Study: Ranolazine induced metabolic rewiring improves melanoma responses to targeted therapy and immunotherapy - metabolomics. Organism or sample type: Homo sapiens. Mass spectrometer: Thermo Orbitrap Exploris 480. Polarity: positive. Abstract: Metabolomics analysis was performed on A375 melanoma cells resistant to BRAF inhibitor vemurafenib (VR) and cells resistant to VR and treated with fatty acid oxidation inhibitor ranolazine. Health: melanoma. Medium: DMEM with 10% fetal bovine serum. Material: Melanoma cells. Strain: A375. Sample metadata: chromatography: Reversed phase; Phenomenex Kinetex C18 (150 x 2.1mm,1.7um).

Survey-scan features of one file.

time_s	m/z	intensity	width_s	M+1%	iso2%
168	796.582	1.3e5	3	35	-
168	663.366	1.3e5	2	-	-
168	572.894	1.3e5	2	68	-
168	239.237	1.1e5	2	-	-
168	381.131	9.8e4	2	-	-
168	685.436	7.9e4	2	58	-
168	802.536	7.4e4	3	-	-
168	804.553	6.9e4	18	-	-
168	213.619	6.7e4	2	-	-
168	235.132	6.4e4	2	-	-
168	255.645	6.2e4	2	-	-
168	740.557	6.0e4	2	-	-
168	421.352	5.6e4	2	-	-
168	383.204	5.3e4	7	-	-
168	294.155	5.2e4	25	-	-
168	834.598	5.1e4	4	-	-
168	772.526	5.0e4	8	-	-
168	422.384	4.7e4	3	-	-
168	816.589	4.7e4	6	-	-
168	441.189	4.4e4	4	-	-
168	245.100	4.3e4	25	-	-
168	858.599	4.2e4	4	-	-
168	278.132	4.2e4	8	-	-
168	326.305	3.8e4	2	-	-
168	313.274	2.8e5	2	23	-
168	358.244	1.4e5	1	-	-
168	227.409	1.3e5	5	-	-
168	376.319	6.4e4	2	-	-
168	668.452	6.2e4	4	57	-
168	670.469	5.5e4	2	-	-
168	533.280	4.3e4	2	-	-
168	355.282	5.3e5	4	24	-
168	705.456	9.1e4	3	-	-
168	420.332	6.6e4	2	-	-
168	855.207	5.9e4	4	-	-
168	746.510	5.9e4	13	-	-
168	150.128	5.2e4	23	-	-
169	563.298	6.9e4	1	-	-
169	741.526	5.1e4	17	-	-
169	112.519	4.4e4	9	-	-
169	558.343	9.2e4	1	-	-
169	311.256	5.8e4	4	-	-
169	111.522	1.1e5	5	-	-
169	99.014	4.8e4	5	-	-
169	82.056	4.6e4	15	-	-
169	226.952	4.4e4	15	-	-
169	122.097	3.8e4	8	-	-
170	74.096	3.1e5	51	-	-
170	183.988	3.8e4	2	-	-
170	126.103	6.9e5	1	-	-
170	111.092	6.7e5	1	5	-
170	350.327	6.2e5	4	20	-
170	97.076	5.5e5	1	-	-
170	110.071	5.5e5	1	-	-
170	112.087	4.9e5	1	-	-
170	153.113	3.6e5	1	-	-
170	113.107	2.8e5	1	-	-
170	99.092	2.8e5	1	-	-
170	122.071	2.6e5	1	-	-
170	98.071	2.5e5	1	-	-
170	70.065	2.2e5	1	-	-
170	138.103	2.0e5	1	-	-
170	151.098	1.9e5	1	-	-
170	131.082	1.8e5	1	-	-
170	72.081	1.5e5	1	-	-
170	101.035	1.4e5	1	-	-
170	101.107	1.3e5	2	-	-
170	333.300	1.2e5	4	-	-
170	109.076	1.2e5	1	-	-
170	125.107	1.2e5	1	-	-
170	72.044	1.1e5	1	-	-
170	142.134	9.4e4	5	-	-
170	117.066	7.1e4	7	-	-
170	139.123	4.8e4	2	-	-
170	183.160	4.0e4	2	-	-
170	96.068	1.4e5	1	-	-
170	73.076	3.9e4	1	-	-
171	450.379	4.1e5	2	33	-
171	90.009	9.8e4	1	-	-
171	100.510	4.0e4	4	-	-
171	284.331	1.7e5	6	-	-
171	554.176	1.1e5	2	58	-
171	88.112	7.8e4	24	-	-
171	455.334	6.2e4	2	-	-
171	482.275	5.0e4	17	-	-
171	429.261	4.2e4	1	-	-
172	647.392	2.4e5	2	-	-
172	155.129	1.3e5	1	-	-
172	685.436	1.2e5	2	-	-
172	572.894	8.5e4	11	-	-
172	227.411	8.4e4	2	-	-
172	508.361	5.5e4	1	-	-
172	451.340	5.1e4	1	-	-
172	809.587	3.3e5	12	-	-
172	378.757	3.2e5	4	46	-
172	748.528	2.5e5	23	49	-
172	254.645	2.5e5	7	-	-
172	188.000	2.1e5	7	-	-
172	151.098	1.6e5	1	-	-
172	778.537	1.1e5	12	50	-
172	202.109	1.1e5	3	-	-
172	235.132	1.1e5	7	-	-
172	86.952	8.8e4	12	-	-
172	753.525	7.2e4	4	-	-
172	738.538	6.2e4	6	-	-
172	236.130	5.2e4	6	-	-
172	165.077	4.6e4	2	-	-
172	790.574	4.5e4	8	-	-
172	177.077	3.7e4	2	-	-
172	123.079	8.2e5	2	8	-
172	163.098	5.8e5	2	-	-
172	724.528	5.2e5	12	54	-
172	523.382	3.9e5	4	70	-
172	122.071	3.2e5	1	-	-
172	136.087	2.2e5	1	-	-
172	161.082	2.2e5	2	-	-
172	792.554	2.0e5	20	-	-
172	722.512	1.6e5	12	48	-
172	96.056	1.5e5	2	-	-
172	82.053	1.4e5	3	-	-
172	751.547	1.2e5	12	-	-
172	135.079	1.1e5	2	-	-
172	774.543	1.1e5	19	50	-
172	175.098	1.0e5	1	-	-
172	783.069	9.7e4	3	-	-
172	120.056	8.1e4	2	-	-
172	357.246	8.1e4	6	-	-
172	796.076	7.1e4	3	-	-
172	746.606	6.4e4	4	59	-
172	162.090	6.3e4	1	-	-
172	837.620	5.7e4	5	77	-
172	108.056	5.4e4	2	-	-
172	134.071	4.7e4	2	-	-
172	720.549	4.2e4	4	56	-
172	820.585	4.1e4	4	-	-
172	731.606	3.8e4	8	-	-
173	683.544	2.9e5	3	46	-
173	752.560	1.9e5	11	52	14
173	795.574	1.6e5	6	-	-
173	84.621	1.3e5	4	-	-
173	87.401	1.2e5	3	-	-
173	255.645	1.1e5	6	32	-
173	748.586	8.1e4	5	42	-
173	800.617	7.5e4	4	63	-
173	692.523	5.3e4	8	-	-
173	87.512	5.1e4	4	-	-
173	692.559	4.7e4	7	-	-
173	796.621	4.6e4	4	-	-
173	776.607	4.1e4	5	-	-
173	213.619	4.9e4	7	-	-
173	522.885	4.3e4	3	-	-
173	688.521	6.7e4	2	83	-
173	348.311	4.9e4	2	-	-
174	67.042	5.7e4	5	-	-
174	239.237	2.0e5	6	-	-
174	793.558	1.1e5	12	-	-
174	255.147	8.5e4	6	-	-
174	573.396	7.6e4	5	-	-
174	738.033	6.5e4	7	74	-
174	769.592	5.3e4	8	-	-
174	399.308	1.2e5	4	22	-
174	196.156	7.1e4	4	-	-
174	726.505	6.6e4	12	-	-
174	376.319	5.1e4	3	-	-
175	84.064	7.0e4	2	-	-
175	233.134	6.5e4	7	-	-
175	357.746	4.9e4	6	-	-
175	285.334	4.4e4	7	-	-
176	110.522	1.3e5	5	-	-
176	423.308	5.7e4	2	-	-
176	139.988	5.5e4	17	-	-
176	178.109	6.9e4	3	-	-
176	144.982	4.9e5	5	-	-
176	256.264	4.5e5	2	19	-
176	784.573	2.3e5	12	-	-
176	140.068	2.2e5	9	-	-
176	131.534	1.1e5	6	-	-
176	438.379	8.8e4	3	-	-
176	686.439	7.9e4	8	-	-
176	355.282	7.7e4	4	-	-
176	180.124	6.5e4	3	-	-
176	90.008	5.1e4	1	-	-
176	320.256	4.8e4	2	-	-
176	765.526	3.8e4	12	-	-
176	95.061	3.4e5	2	-	-
176	122.071	2.3e5	2	-	-
176	96.068	2.2e5	1	-	-
176	100.063	1.5e5	1	-	-
176	100.059	1.0e5	1	-	-
176	138.066	8.3e4	4	-	-
176	120.056	8.1e4	2	-	-
176	112.063	4.9e4	2	-	-
176	164.101	4.8e4	8	-	-
176	94.053	3.9e4	13	-	-
177	808.583	6.9e5	20	-	-
177	97.076	4.5e5	2	-	-
177	284.331	2.2e5	11	-	-
177	381.131	2.0e5	10	21	-
177	136.087	2.0e5	2	-	-
177	141.959	1.3e5	18	-	-
